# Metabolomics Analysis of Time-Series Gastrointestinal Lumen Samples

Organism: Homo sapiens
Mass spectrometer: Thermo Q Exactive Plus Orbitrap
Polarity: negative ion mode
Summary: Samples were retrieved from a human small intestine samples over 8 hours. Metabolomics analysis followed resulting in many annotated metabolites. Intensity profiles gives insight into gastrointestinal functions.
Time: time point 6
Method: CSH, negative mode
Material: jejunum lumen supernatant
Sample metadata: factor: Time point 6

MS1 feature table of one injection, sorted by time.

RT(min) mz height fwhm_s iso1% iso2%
8.42 394.2869 1.0e5 2 - -
8.42 214.1267 6.4e4 18 - -
8.42 334.1056 6.3e4 2 - -
8.42 143.0235 6.3e4 8 - -
8.43 849.6366 3.5e5 4 47 34
8.43 873.6797 2.7e5 4 65 -
8.43 256.2353 2.0e5 9 - -
8.43 394.2617 1.1e5 7 - -
8.43 262.9263 6.9e4 22 - -
8.44 211.2264 2.8e5 4 - -
8.44 492.3607 2.0e5 10 - -
8.44 116.0239 6.6e4 25 - -
8.45 135.0342 2.6e5 5 - -
8.45 215.0813 1.1e5 3 - -
8.47 157.0855 1.1e5 3 - -
8.47 148.1116 1.7e5 4 - -
8.47 211.0661 6.8e4 4 - -
8.47 482.3318 6.3e4 3 - -
8.48 199.1693 1.5e5 3 - -
8.48 216.9957 6.7e4 5 - -
8.49 426.9320 1.7e5 10 - -
8.49 507.3736 1.6e5 4 - -
8.49 899.6960 1.5e5 4 - -
8.49 875.6513 1.7e5 2 - -
8.49 159.9774 6.8e4 7 - -
8.49 409.2431 6.5e4 2 - -
8.50 311.1678 1.9e5 5 - -
8.50 213.0148 1.2e5 7 - -
8.50 234.9808 6.8e4 7 - -
8.52 135.0343 2.4e5 7 - -
8.52 404.9505 1.1e5 7 - -
8.53 508.9350 1.0e5 9 - -
8.53 137.0258 1.5e5 2 - -
8.53 469.0279 1.1e5 4 - -
8.54 413.0016 1.2e5 14 - -
8.54 212.0311 9.2e4 3 - -
8.54 448.9955 7.0e4 31 - -
8.54 215.0810 7.0e4 6 - -
8.54 160.9722 6.6e4 4 - -
8.55 227.2007 1.3e5 9 - -
8.55 482.3317 1.3e5 1 - -
8.55 242.9845 6.6e4 15 - -
8.55 137.0258 1.7e5 1 - -
8.55 379.2670 8.3e4 2 - -
8.56 286.1109 1.2e5 2 - -
8.56 256.9562 6.2e4 3 - -
8.57 196.0238 7.2e4 12 - -
8.57 146.0232 6.7e4 11 - -
8.58 212.0472 1.7e5 9 - -
8.58 143.1062 3.3e5 88 - -
8.58 220.9948 1.5e5 2 - -
8.58 482.9848 1.1e5 4 - -
8.60 591.6076 1.0e5 12 - -
8.60 212.0993 2.2e5 2 - -
8.61 262.9754 1.2e5 7 - -
8.61 322.8930 1.1e5 6 - -
8.61 306.0257 1.1e5 9 - -
8.62 213.0889 1.8e5 6 - -
8.63 336.9632 1.5e5 7 - -
8.63 348.9647 1.3e5 2 - -
8.63 440.9478 6.9e4 4 - -
8.63 311.1676 1.9e5 3 - -
8.65 232.9783 1.5e5 4 - -
8.65 143.9899 1.2e5 2 - -
8.65 215.0808 9.7e4 7 - -
8.67 171.1376 1.7e5 3 - -
8.67 232.9643 1.1e5 4 - -
8.67 227.2007 1.0e5 5 - -
8.67 157.0854 7.1e4 3 - -
8.67 116.0238 6.6e4 3 - -
8.68 212.9259 3.2e5 3 - -
8.68 211.2267 3.1e5 3 - -
8.68 619.4601 2.5e5 10 - -
8.68 344.1344 1.9e5 5 - -
8.68 414.8860 6.6e4 11 - -
8.69 384.9703 1.2e5 2 - -
8.70 212.1346 5.2e5 2 - -
8.70 239.0949 7.1e4 6 - -
8.70 211.0661 6.3e4 5 - -
8.71 135.0344 2.1e5 7 - -
8.71 226.0897 1.3e5 5 - -
8.71 160.9722 9.9e4 4 - -
8.71 334.1057 7.2e4 7 - -
8.72 486.8986 1.5e5 3 - -
8.72 262.9262 1.1e5 10 - -
8.72 409.2433 1.1e5 9 - -
8.72 418.9661 7.2e4 14 - -
8.72 263.0119 1.1e5 5 - -
8.73 135.0342 2.4e5 10 - -
8.73 373.0461 6.4e4 2 - -
8.74 212.0517 2.2e5 8 - -
8.74 137.0260 2.1e5 13 - -
8.74 394.2616 1.2e5 6 - -
8.74 508.9356 1.3e5 2 - -
8.74 181.0079 1.1e5 6 - -
8.75 439.2821 1.5e5 3 - -
8.75 577.4131 1.2e5 2 - -
8.76 141.0218 1.5e5 13 - -
8.76 359.1524 6.5e4 31 - -
8.77 212.0960 2.7e5 8 - -
8.77 212.0477 2.0e5 3 - -
8.77 391.2740 1.3e5 6 - -
8.77 795.5932 1.2e5 2 - -
8.77 394.2867 6.3e4 9 - -
8.78 139.0055 4.1e5 9 - -
8.78 286.9110 2.8e5 5 - -
8.78 276.9421 1.9e5 2 - -
8.78 404.8959 1.3e5 6 - -
8.79 121.0279 1.4e5 3 - -
8.79 420.3218 1.3e5 2 - -
8.79 129.0541 6.9e4 10 - -
8.80 135.0342 2.8e5 8 - -
8.80 218.9625 6.7e4 14 - -
8.81 434.9797 1.1e5 5 - -
8.81 215.0811 1.1e5 5 - -
8.81 212.0996 1.8e5 5 - -
8.81 156.9796 1.3e5 3 - -
8.81 196.0237 1.1e5 9 - -
8.81 292.9450 6.4e4 3 - -
8.82 227.2007 1.2e5 6 - -
8.82 212.0960 3.0e5 1 - -
8.82 136.9896 6.7e4 23 - -
8.83 163.1114 2.4e5 11 - -
8.83 233.9229 1.5e5 4 - -
8.83 352.9769 1.2e5 3 - -
8.83 242.9844 1.1e5 17 - -
8.83 300.0085 7.0e4 3 - -
8.84 143.1062 3.6e5 6 - -
8.84 140.9849 2.4e5 8 - -
8.84 137.0259 2.3e5 2 - -
8.84 212.0483 2.3e5 3 - -
8.84 332.9945 1.0e5 8 - -
8.84 469.0272 1.4e5 5 - -
8.84 159.9775 1.1e5 7 - -
8.87 379.2677 1.5e5 2 - -
8.87 196.0239 1.3e5 2 - -
8.87 286.1107 6.4e4 2 - -
8.88 135.0343 2.3e5 9 - -
8.88 213.0215 1.6e5 2 - -
8.88 440.9477 1.2e5 8 - -
8.88 288.9081 1.2e5 8 - -
8.88 234.9809 6.5e4 15 - -
8.88 482.9848 7.1e4 4 - -
8.88 116.0238 6.2e4 12 - -
8.89 492.3604 1.9e5 3 - -
8.90 322.9475 1.7e5 2 - -
8.90 464.9170 7.1e4 4 - -
8.90 292.0100 6.3e4 7 - -
8.91 325.1832 2.0e5 11 - -
8.91 483.3262 1.6e5 2 - -
8.91 292.9451 1.3e5 4 - -
8.91 486.8989 1.2e5 10 - -
8.91 157.0105 7.1e4 14 - -
8.91 447.2171 6.6e4 14 - -
8.92 118.9680 1.6e5 2 - -
8.92 212.9263 3.3e5 2 - -
8.92 196.0238 7.3e4 7 - -
8.92 143.9899 7.2e4 32 - -
8.92 114.9347 6.5e4 8 - -
8.93 199.1693 1.6e5 2 - -
8.94 277.0275 1.1e5 4 - -
8.95 216.9957 7.4e4 5 - -
8.95 218.9624 7.1e4 5 - -
8.97 137.0260 2.3e5 8 - -
8.97 819.6382 2.3e5 3 - -
8.97 450.3139 1.5e5 2 - -
8.97 409.2436 1.2e5 7 - -
8.97 256.9562 7.1e4 31 - -
8.97 316.9833 2.0e5 3 - -
8.97 297.1525 1.1e5 3 - -
8.98 118.0283 2.2e5 7 - -
8.99 139.0055 4.7e5 5 - -
8.99 212.9261 2.9e5 3 - -
8.99 116.9709 2.9e5 30 - -
8.99 212.0517 2.3e5 16 - -
8.99 352.9767 7.3e4 6 - -
8.99 211.0662 6.5e4 3 - -
8.99 203.0222 6.3e4 11 - -
9.00 146.9643 6.2e4 14 - -
9.01 310.9012 1.6e5 9 - -
9.01 374.0129 1.1e5 2 - -
9.01 119.0235 6.9e4 5 - -
9.02 300.0085 1.1e5 7 - -
9.03 256.2354 1.8e5 5 - -
9.03 292.0099 1.1e5 5 - -
9.03 215.0810 6.8e4 5 - -
9.03 262.0201 2.0e5 14 - -
9.04 155.9455 1.4e5 9 - -
9.04 379.2675 1.3e5 10 - -
9.05 199.1694 1.3e5 4 - -
9.05 226.0535 7.3e4 3 - -
9.05 483.3265 6.8e4 9 - -
9.05 388.0286 6.5e4 3 - -
9.05 216.9957 6.9e4 2 - -
9.05 278.9380 6.4e4 9 - -
9.07 440.9476 1.3e5 5 - -
9.07 577.4131 1.2e5 3 - -
9.07 288.9080 7.4e4 24 - -
9.08 211.2265 2.9e5 2 - -
9.08 345.0145 2.0e5 12 - -
